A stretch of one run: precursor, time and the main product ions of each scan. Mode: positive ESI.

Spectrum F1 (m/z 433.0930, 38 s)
90.0551	33
104.9925	22
185.0423	156
203.0528	319
365.1060	999

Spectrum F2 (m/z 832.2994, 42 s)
84.0446	102
102.0550	70
130.0501	200
148.0606	999

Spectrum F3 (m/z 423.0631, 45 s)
80.9482	31
85.0285	20
127.0389	29
145.0498	23
185.0425	198
203.0528	387
290.0842	20
365.1061	999
420.4958	23

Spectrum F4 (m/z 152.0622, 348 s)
78.9990	74
79.0181	21
88.0044	999
97.0097	390
100.0143	88
106.0149	23
111.0203	115
115.9642	285
116.9720	29
124.1204	22
133.9747	165
138.9804	112
152.0622	471

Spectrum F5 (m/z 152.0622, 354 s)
78.9991	51
88.0044	475
97.0097	200
100.0143	30
106.0150	13
111.0204	66
115.9642	136
133.9748	77
138.9803	52
152.0622	999

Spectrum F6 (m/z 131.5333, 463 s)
78.9992	44
87.0043	51
88.0044	999
97.0097	395
111.0206	39
113.9636	32
115.9642	259
116.9722	35

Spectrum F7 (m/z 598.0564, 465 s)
91.8849	66
91.8912	95
119.0493	69
147.0442	999
250.9648	119
326.9966	70
328.0046	62
342.9915	224
345.0064	209
363.0178	54
378.9907	95
384.9648	110
476.9917	55
598.0569	911

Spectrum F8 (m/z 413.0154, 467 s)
226.0629	385
300.0079	584
302.9962	614
313.9871	135
321.0069	337
325.9877	144
328.0026	383
342.9907	259
343.9975	278
349.0025	222
362.0093	149
367.0132	289
371.9872	924
390.0008	999

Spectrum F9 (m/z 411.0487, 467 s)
226.0628	42
242.0580	80
258.9909	30
298.9842	77
301.0009	999
301.0360	36
316.9963	56
319.0115	552
328.9997	57
347.0069	330
365.0171	415
370.0238	672
388.0349	306
411.0478	41

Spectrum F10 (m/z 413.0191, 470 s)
226.0621	346
237.9561	145
300.0091	508
302.9980	209
313.9879	132
325.9875	120
328.0034	341
341.9834	147
342.9905	205
343.9986	242
348.9998	130
367.0130	212
371.9908	999
390.0021	839

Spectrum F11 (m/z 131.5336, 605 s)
78.9992	44
87.0041	21
88.0044	999
97.0097	335
111.0204	61
115.9642	281
116.9721	34

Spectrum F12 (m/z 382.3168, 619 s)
52.9244	29
59.0498	101
89.8922	37
91.8890	60
103.0755	999
141.8784	36
294.8668	44
338.8038	45
382.3174	409

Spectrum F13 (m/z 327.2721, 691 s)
55.0548	21
69.0704	29
77.0056	317
81.0700	33
83.0859	43
93.0368	21
95.0160	999
95.0858	40
97.1013	49
109.0318	27
118.0322	90
309.2606	30
327.2720	404

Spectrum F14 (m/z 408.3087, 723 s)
81.0188	999
94.0264	369
108.0420	78
122.0578	80
136.0738	111
150.0894	121
164.1046	162
178.1206	146
192.1358	125
206.1519	126
221.1752	313
248.1624	78
250.1781	974
266.1728	265

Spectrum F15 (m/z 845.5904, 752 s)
53.0415	45
61.9696	57
73.0290	46
91.8880	160
206.0777	73
361.3741	64
427.2820	999
441.2975	770
502.1954	69
705.9274	68

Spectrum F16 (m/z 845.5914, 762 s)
57.9473	49
59.0496	83
91.8879	160
252.7416	66
407.2248	65
427.2822	999
441.2984	818

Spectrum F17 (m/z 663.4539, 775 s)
57.0705	292
59.0497	219
91.8877	110
250.9772	59
327.0766	269
383.1409	443
418.1182	64
439.2049	428
495.2663	999
551.3314	526
607.3886	218

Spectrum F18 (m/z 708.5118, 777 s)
55.0275	25
55.0298	44
57.0705	238
59.0497	48
91.8903	27
117.0913	21
163.9119	25
327.0769	156
383.1417	332
439.2039	541
495.2663	999
551.3300	450
607.3921	312
663.4573	213

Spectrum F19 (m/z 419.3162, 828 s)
57.0704	434
71.0859	999
85.1014	591
149.0236	594

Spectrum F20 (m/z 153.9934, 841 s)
89.0021	342
90.0008	603
92.0060	111
98.0074	116
99.0061	192
101.0112	999
110.0165	104
112.0181	124
113.0167	301
117.9596	130
119.9572	173
135.9702	65
137.9677	94
142.9731	65

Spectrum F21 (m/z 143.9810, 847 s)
56.9654	125
61.0077	39
61.9283	39
70.0130	378
79.0182	999
80.0161	70
82.0226	35
84.0447	32
88.0234	319
91.0280	139
100.0336	32
102.9545	50
120.9651	279
143.9809	28

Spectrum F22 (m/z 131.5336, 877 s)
72.9375	52
77.9990	63
78.9990	52
87.0042	295
88.0044	999
90.0087	25
90.9478	22
97.0097	327
99.0137	98
111.0203	36
113.9638	288
114.9656	62
115.9642	272
116.9721	37

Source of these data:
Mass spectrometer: Q Exactive
This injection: method: reverse phase C18, positive ESI, Q Exactive; material: Ketchup; extract: methanol-water 1:1
Project: Burger ingredients common human diet
Tags: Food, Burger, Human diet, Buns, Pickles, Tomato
